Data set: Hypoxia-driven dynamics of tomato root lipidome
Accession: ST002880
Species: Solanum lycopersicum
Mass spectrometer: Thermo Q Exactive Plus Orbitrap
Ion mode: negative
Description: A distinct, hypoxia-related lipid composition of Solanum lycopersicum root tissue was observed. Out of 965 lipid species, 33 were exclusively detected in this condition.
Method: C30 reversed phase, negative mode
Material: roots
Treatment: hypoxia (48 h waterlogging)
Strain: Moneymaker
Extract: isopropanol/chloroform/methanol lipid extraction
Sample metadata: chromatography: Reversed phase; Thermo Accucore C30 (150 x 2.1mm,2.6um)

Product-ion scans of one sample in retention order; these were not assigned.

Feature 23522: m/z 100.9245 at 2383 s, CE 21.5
strong (>30%): 100.9246
medium (5-30%): 71.0989
weak (<5%): 83.9291

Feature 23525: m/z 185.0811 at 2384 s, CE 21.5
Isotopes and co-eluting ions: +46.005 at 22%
strong (>30%): 140.8988 141.0907 156.8938 185.0811
medium (5-30%): 99.9242 125.0957

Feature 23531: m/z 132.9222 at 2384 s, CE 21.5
strong (>30%): 115.9193
medium (5-30%): 100.9322 132.9222
weak (<5%): 116.9195

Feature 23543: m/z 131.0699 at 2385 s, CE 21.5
strong (>30%): 99.9242 113.9249
medium (5-30%): 71.0657 85.0643 87.0435 98.9377 131.0700

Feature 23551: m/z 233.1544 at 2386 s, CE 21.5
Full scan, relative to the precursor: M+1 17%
strong (>30%): 233.1542
weak (<5%): 83.0488 90.0943 95.9049 101.0156 159.0658 188.9434

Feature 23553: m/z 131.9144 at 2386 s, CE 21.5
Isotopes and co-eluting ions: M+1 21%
strong (>30%): 115.9193
medium (5-30%): 99.9244 100.9322

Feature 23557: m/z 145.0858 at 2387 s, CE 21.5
strong (>30%): 100.9321 115.9193
medium (5-30%): 116.9194
weak (<5%): 116.9272

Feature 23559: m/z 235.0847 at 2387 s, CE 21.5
strong (>30%): 70.9415 90.9319 145.0151 199.8496
medium (5-30%): 103.9189 128.9840 134.8928 173.0101 183.8986 190.9266

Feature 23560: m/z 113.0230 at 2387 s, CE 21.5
strong (>30%): 68.9942

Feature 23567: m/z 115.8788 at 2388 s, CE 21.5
strong (>30%): 99.9243
medium (5-30%): 70.7343 115.8777

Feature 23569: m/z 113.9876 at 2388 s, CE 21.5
strong (>30%): 68.9942 69.9976 97.9298
medium (5-30%): 54.9671 57.9319 113.9874

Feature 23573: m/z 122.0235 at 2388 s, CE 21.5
strong (>30%): 70.6324 94.0284 122.0233
medium (5-30%): 50.2200 60.7775 98.6903
weak (<5%): 73.8309

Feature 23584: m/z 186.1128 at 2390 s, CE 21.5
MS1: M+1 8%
strong (>30%): 125.0959 186.1127
medium (5-30%): 142.8972 158.8921

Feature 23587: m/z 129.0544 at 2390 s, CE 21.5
strong (>30%): 84.9371 84.9836 85.0279 99.9243 129.0539

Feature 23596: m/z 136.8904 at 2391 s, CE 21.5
strong (>30%): 136.8904
medium (5-30%): 70.9019 93.0332
weak (<5%): 119.8465

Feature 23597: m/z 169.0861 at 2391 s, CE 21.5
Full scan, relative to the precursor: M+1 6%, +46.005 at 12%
strong (>30%): 125.0958 169.0860
medium (5-30%): 71.0486 97.0642 125.0593

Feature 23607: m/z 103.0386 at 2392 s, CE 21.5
strong (>30%): 57.0331 99.9243 100.9246 103.0385
medium (5-30%): 100.9304

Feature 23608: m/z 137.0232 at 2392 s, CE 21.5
strong (>30%): 93.0330 137.0239
medium (5-30%): 53.0119 81.9814

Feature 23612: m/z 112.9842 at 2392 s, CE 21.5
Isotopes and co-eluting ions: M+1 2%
strong (>30%): 68.9942
medium (5-30%): 112.9842

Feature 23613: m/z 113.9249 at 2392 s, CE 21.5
strong (>30%): 113.9249
medium (5-30%): 68.9942 69.9976 97.9298
weak (<5%): 74.0198

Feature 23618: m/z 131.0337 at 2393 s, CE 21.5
strong (>30%): 113.9249
medium (5-30%): 85.0644 87.0438 98.9379 99.9242 131.0337
weak (<5%): 113.0233

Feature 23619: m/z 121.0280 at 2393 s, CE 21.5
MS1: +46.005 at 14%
strong (>30%): 121.0282
medium (5-30%): 94.0283
weak (<5%): 50.9774 91.8590

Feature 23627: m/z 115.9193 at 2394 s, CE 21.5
strong (>30%): 115.9193
medium (5-30%): 99.9242

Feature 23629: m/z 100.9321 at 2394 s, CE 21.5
strong (>30%): 100.9320
medium (5-30%): 99.9243 100.9245
weak (<5%): 100.8980

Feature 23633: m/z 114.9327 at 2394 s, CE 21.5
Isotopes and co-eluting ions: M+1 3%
strong (>30%): 99.9243 114.9327
medium (5-30%): 97.9299
weak (<5%): 68.9940

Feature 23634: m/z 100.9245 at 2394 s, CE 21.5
strong (>30%): 100.9246
medium (5-30%): 71.0971
weak (<5%): 83.9294

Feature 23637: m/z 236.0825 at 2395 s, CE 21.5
strong (>30%): 103.9187 176.0242 178.0401
medium (5-30%): 87.9238 91.9300 145.9290 174.0093 190.9278 199.8513 236.0828

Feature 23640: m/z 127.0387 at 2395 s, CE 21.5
strong (>30%): 69.7222
medium (5-30%): 55.7997 56.8443 69.7181 83.0484 97.2642 106.7024 110.3692 117.6654 127.0382

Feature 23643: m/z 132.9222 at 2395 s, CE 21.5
strong (>30%): 115.9193
medium (5-30%): 100.9321 116.9195 132.9221

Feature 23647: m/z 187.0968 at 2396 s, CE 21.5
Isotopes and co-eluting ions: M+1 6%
strong (>30%): 125.0958 187.0968
medium (5-30%): 142.8967 143.8976 158.8919 159.8927
weak (<5%): 59.0122 99.9245 115.9192 169.0859

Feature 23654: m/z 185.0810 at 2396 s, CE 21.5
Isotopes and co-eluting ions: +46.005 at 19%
strong (>30%): 140.8987 141.0908 156.8937 185.0812
medium (5-30%): 54.0074 99.9245 113.0957 116.9270 123.0800 125.0958

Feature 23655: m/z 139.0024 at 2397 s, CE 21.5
strong (>30%): 70.9021 111.0075 139.0025

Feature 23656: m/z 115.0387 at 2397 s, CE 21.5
strong (>30%): 99.9243
medium (5-30%): 97.9299

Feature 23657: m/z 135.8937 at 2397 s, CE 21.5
strong (>30%): 135.8934
medium (5-30%): 68.4443 70.2930 71.2018 71.2070 71.2105 77.6641 90.4011 95.7869 110.5150

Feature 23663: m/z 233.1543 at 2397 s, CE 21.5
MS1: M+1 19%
strong (>30%): 233.1542
weak (<5%): 83.0485 117.9457 152.8709 159.0649 188.9418 229.2861

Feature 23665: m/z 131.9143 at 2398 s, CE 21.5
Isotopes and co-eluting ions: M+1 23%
strong (>30%): 115.9193
medium (5-30%): 99.9243 100.9321

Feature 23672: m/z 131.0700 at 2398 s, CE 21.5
strong (>30%): 99.9243 113.9248
medium (5-30%): 69.0328 85.0644 87.0437 131.0701
weak (<5%): 59.0122 98.9376 119.0735

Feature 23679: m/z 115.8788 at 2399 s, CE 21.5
strong (>30%): 99.9243
medium (5-30%): 70.6669 115.8787

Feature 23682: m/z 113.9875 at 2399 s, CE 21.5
strong (>30%): 68.9942 69.9975 97.9298
medium (5-30%): 113.9879

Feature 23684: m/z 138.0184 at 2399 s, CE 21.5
strong (>30%): 138.0183
medium (5-30%): 52.9589 85.1013 108.0203 113.9154
weak (<5%): 56.9693

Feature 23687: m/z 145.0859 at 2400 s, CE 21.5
strong (>30%): 100.9321 115.9193
medium (5-30%): 99.9244 101.9323 116.9194 116.9274

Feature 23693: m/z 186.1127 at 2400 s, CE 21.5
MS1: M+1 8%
strong (>30%): 125.0958 186.1125
medium (5-30%): 142.8967 158.8918
weak (<5%): 99.9245

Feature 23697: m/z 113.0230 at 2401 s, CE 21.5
strong (>30%): 68.9942

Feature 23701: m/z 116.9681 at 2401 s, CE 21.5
strong (>30%): 99.9243
medium (5-30%): 100.9245 116.9695

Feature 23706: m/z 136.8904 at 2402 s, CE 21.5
strong (>30%): 136.8905
medium (5-30%): 93.0330
weak (<5%): 112.0587 130.0080

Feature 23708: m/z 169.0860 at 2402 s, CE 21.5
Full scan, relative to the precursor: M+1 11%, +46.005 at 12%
strong (>30%): 125.0958 169.0860
medium (5-30%): 97.0648 125.0594
weak (<5%): 109.1245

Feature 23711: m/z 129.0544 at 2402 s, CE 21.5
strong (>30%): 57.8994 85.0281 99.9242 129.0538

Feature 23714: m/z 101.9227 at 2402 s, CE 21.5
strong (>30%): 99.9243 101.9227

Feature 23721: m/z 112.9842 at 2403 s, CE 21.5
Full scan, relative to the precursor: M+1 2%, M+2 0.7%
strong (>30%): 68.9942
medium (5-30%): 112.9842

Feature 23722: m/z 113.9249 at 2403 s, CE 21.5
strong (>30%): 113.9248
medium (5-30%): 68.9942 69.9976 97.9297

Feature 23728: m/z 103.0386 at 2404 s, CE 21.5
strong (>30%): 57.0331 99.9241 100.9242 103.0384
medium (5-30%): 72.0068

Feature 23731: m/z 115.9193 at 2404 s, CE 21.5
strong (>30%): 115.9193
medium (5-30%): 99.9243
weak (<5%): 70.4489

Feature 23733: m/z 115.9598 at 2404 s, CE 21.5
strong (>30%): 99.9243
medium (5-30%): 115.9598

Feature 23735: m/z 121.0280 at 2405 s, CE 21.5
strong (>30%): 121.0281
medium (5-30%): 94.0284

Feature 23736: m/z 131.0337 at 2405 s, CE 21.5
strong (>30%): 69.9227 113.9248
medium (5-30%): 85.0643 87.0435 98.9373 99.9244 131.0334
weak (<5%): 74.9639

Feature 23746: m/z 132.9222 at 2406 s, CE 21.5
strong (>30%): 115.9193
medium (5-30%): 100.9321 132.9221

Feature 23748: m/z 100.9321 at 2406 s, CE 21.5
strong (>30%): 100.9321
medium (5-30%): 99.9243 100.9247
weak (<5%): 100.9020 100.9654

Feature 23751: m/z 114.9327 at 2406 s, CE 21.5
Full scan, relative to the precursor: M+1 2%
strong (>30%): 99.9243 114.9327
medium (5-30%): 71.0980 97.9298
weak (<5%): 68.9941

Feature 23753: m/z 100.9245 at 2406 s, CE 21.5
strong (>30%): 100.9321
medium (5-30%): 99.9243 100.9246
weak (<5%): 100.8966 100.9647

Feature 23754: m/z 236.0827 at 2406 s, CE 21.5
strong (>30%): 103.9185 174.0087 176.0243 178.0399
medium (5-30%): 91.9298 107.9247 134.8414 145.9297 200.8509 236.0829

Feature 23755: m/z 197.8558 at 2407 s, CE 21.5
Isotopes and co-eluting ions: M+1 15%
strong (>30%): 197.8558
medium (5-30%): 70.9953 70.9994
weak (<5%): 84.9085 99.9247 123.1562

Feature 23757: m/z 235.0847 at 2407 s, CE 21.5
strong (>30%): 71.0460 90.9320 134.8931 145.0154 199.8501
medium (5-30%): 103.9192 135.9798 146.9593

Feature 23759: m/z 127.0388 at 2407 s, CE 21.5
strong (>30%): 58.9681 83.0486 99.8868 127.0386

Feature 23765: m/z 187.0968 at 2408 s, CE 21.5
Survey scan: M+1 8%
strong (>30%): 125.0959 187.0968
medium (5-30%): 142.8967 143.8976 158.8925 159.8927
weak (<5%): 113.9250 125.0596 126.0987 143.1065

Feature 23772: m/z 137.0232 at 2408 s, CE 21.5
strong (>30%): 93.0330 137.0230
medium (5-30%): 129.8538

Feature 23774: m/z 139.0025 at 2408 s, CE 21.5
strong (>30%): 111.0075 139.0022
medium (5-30%): 61.0410 121.1120

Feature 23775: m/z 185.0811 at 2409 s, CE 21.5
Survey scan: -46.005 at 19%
strong (>30%): 140.8987 141.0909 156.8939 185.0809
medium (5-30%): 53.0040 97.0648 99.9244 123.0800 125.0957 139.8877

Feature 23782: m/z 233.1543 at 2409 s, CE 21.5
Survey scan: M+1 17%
strong (>30%): 233.1542
weak (<5%): 83.0488 93.0642 159.0648 188.9421

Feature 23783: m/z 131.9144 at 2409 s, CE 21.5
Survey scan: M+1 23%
strong (>30%): 115.9193
medium (5-30%): 99.9242
weak (<5%): 100.9321

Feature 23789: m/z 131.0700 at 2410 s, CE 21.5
strong (>30%): 113.9248
medium (5-30%): 85.0646 87.0437 99.9243 131.0702
weak (<5%): 98.9379 119.9401

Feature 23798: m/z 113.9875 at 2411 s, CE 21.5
strong (>30%): 68.9942 69.9976 97.9298
medium (5-30%): 113.9876

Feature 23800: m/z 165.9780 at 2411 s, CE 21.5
strong (>30%): 165.9780
weak (<5%): 56.9490 59.0613

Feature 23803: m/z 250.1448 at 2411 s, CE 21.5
strong (>30%): 250.1445
medium (5-30%): 70.8879 103.9189 204.9793
weak (<5%): 58.0458 124.9223 159.1852

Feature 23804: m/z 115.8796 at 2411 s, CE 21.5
strong (>30%): 99.9243
medium (5-30%): 70.5377

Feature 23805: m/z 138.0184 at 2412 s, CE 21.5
strong (>30%): 138.0184
medium (5-30%): 108.0201
weak (<5%): 54.0367 111.0070

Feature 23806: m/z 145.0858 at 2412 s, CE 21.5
strong (>30%): 100.9321 115.9193
medium (5-30%): 101.9323 116.9194
weak (<5%): 99.9242

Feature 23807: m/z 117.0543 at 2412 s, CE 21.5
strong (>30%): 99.9243
medium (5-30%): 100.9244

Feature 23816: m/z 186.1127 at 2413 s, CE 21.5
strong (>30%): 125.0959 186.1127
medium (5-30%): 158.8922
weak (<5%): 139.8880 142.8972 159.1839

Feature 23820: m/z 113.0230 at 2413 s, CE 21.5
strong (>30%): 68.9942

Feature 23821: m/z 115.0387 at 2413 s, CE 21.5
strong (>30%): 99.9243
medium (5-30%): 97.9299

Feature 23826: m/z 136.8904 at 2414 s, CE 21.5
strong (>30%): 136.8904
medium (5-30%): 93.0332
weak (<5%): 89.9857

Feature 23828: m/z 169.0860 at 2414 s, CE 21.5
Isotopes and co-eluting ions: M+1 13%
strong (>30%): 125.0958 169.0857
medium (5-30%): 71.0487 97.0644 125.0593

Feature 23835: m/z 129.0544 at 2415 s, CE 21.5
strong (>30%): 85.0279 99.9242 101.0230 129.0543
medium (5-30%): 56.9734 79.9062

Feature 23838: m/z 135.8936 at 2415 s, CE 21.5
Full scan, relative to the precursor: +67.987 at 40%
strong (>30%): 135.8935
medium (5-30%): 52.9619 93.0330
weak (<5%): 52.9704

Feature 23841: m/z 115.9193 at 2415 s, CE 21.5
strong (>30%): 115.9193
medium (5-30%): 99.9243

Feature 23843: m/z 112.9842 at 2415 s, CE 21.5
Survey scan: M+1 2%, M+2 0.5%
strong (>30%): 68.9942
medium (5-30%): 112.9842

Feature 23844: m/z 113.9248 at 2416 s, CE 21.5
strong (>30%): 113.9248
medium (5-30%): 68.9942 69.9976 97.9298
weak (<5%): 64.9617

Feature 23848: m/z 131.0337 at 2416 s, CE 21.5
strong (>30%): 113.9248
medium (5-30%): 85.0644 87.0437 98.9377 99.9243 113.0232 131.0337

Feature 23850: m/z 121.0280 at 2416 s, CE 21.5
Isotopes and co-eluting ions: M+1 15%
strong (>30%): 121.0281
medium (5-30%): 70.8839 94.0282
weak (<5%): 57.9360

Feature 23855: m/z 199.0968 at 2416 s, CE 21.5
strong (>30%): 96.9246 97.9298 99.9244 110.9416 154.8944 155.1067 155.8918 156.8937 199.0969
medium (5-30%): 155.0699

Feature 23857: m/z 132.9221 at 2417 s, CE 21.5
strong (>30%): 115.9193
medium (5-30%): 100.9321 132.9221
weak (<5%): 116.9193

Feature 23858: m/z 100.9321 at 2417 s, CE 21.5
strong (>30%): 100.9320
medium (5-30%): 99.9243 100.9245
weak (<5%): 100.8996 100.9671

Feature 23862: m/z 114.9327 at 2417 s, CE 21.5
strong (>30%): 99.9243 114.9327
medium (5-30%): 97.9299
weak (<5%): 68.9941

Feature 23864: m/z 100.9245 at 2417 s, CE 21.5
strong (>30%): 100.9246
weak (<5%): 83.9293

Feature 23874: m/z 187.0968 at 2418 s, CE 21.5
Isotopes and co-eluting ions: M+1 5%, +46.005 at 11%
strong (>30%): 125.0958 187.0968
medium (5-30%): 70.9979 143.8981 158.8918 159.8928
weak (<5%): 99.9245 113.9252 126.0990 142.8969

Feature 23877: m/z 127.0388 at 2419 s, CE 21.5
strong (>30%): 63.8910 83.0490 127.0386

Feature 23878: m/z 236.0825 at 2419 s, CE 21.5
strong (>30%): 103.9186 174.0085 176.0248 178.0397
medium (5-30%): 58.0627 87.9240 91.9298 107.9243 145.9299 236.0827

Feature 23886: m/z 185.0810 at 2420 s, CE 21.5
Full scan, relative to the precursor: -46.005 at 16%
strong (>30%): 140.8988 141.0908 156.8936 185.0812
medium (5-30%): 99.9245 113.0586 116.9272 123.0801 125.0957 167.7909

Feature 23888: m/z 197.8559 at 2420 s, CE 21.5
strong (>30%): 197.8557
medium (5-30%): 71.0676 99.9242
weak (<5%): 60.8917 75.0670 97.9301 110.9415

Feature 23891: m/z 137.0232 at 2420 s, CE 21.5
strong (>30%): 71.0302 93.0331 137.0239
medium (5-30%): 108.0199 116.9333

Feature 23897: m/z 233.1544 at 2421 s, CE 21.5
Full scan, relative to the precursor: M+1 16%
strong (>30%): 233.1542
weak (<5%): 63.9288 69.9920 83.0486 86.9450 159.0652 188.9416

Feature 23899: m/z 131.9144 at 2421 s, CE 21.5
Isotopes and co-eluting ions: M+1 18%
strong (>30%): 115.9193
medium (5-30%): 99.9242 100.9321

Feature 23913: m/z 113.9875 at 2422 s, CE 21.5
strong (>30%): 68.9942 69.9976 97.9298
medium (5-30%): 77.0261 113.9874

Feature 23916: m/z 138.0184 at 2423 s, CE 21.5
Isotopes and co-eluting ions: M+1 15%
strong (>30%): 138.0184
medium (5-30%): 110.0240 111.0070

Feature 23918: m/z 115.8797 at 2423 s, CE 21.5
strong (>30%): 99.9243
medium (5-30%): 70.6372

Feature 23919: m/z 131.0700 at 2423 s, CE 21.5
strong (>30%): 113.9249
medium (5-30%): 87.0436 98.9377 99.9242 131.0701
weak (<5%): 85.0645

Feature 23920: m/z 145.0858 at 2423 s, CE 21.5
strong (>30%): 100.9321 115.9193
medium (5-30%): 101.9322 116.9195
weak (<5%): 99.9243

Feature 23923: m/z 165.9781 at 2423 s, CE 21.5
strong (>30%): 165.9780
medium (5-30%): 71.2072 71.2109
weak (<5%): 53.9659 63.1255 71.2017

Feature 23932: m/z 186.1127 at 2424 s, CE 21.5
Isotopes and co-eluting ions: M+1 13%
strong (>30%): 125.0958 186.1126
medium (5-30%): 142.8972 158.8915
weak (<5%): 169.0865

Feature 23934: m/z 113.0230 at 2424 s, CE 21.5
strong (>30%): 68.9942

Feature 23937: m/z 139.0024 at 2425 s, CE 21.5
strong (>30%): 111.0071 139.0023
medium (5-30%): 82.0770

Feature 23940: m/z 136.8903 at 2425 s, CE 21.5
strong (>30%): 136.8905
medium (5-30%): 70.8994 93.0332
weak (<5%): 60.9366 130.0755

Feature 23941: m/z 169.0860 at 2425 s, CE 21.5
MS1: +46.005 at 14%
strong (>30%): 125.0958 169.0857
medium (5-30%): 71.0486 125.0593
weak (<5%): 97.0643

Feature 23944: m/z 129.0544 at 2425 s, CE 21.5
strong (>30%): 84.9370 84.9836 85.0279 99.9244 101.0232 129.0546

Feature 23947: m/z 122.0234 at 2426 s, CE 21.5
strong (>30%): 70.3451 94.0282 122.0234
medium (5-30%): 67.5427 71.5476 91.5247 97.2659 117.6993

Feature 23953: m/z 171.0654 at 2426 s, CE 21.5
strong (>30%): 127.0751 171.0654
medium (5-30%): 109.0645 111.0798 127.1113

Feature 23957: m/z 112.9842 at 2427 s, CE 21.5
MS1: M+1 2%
strong (>30%): 68.9942
medium (5-30%): 112.9842

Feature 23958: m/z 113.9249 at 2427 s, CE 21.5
strong (>30%): 113.9249
medium (5-30%): 68.9942 69.9976 97.9299
weak (<5%): 70.0279
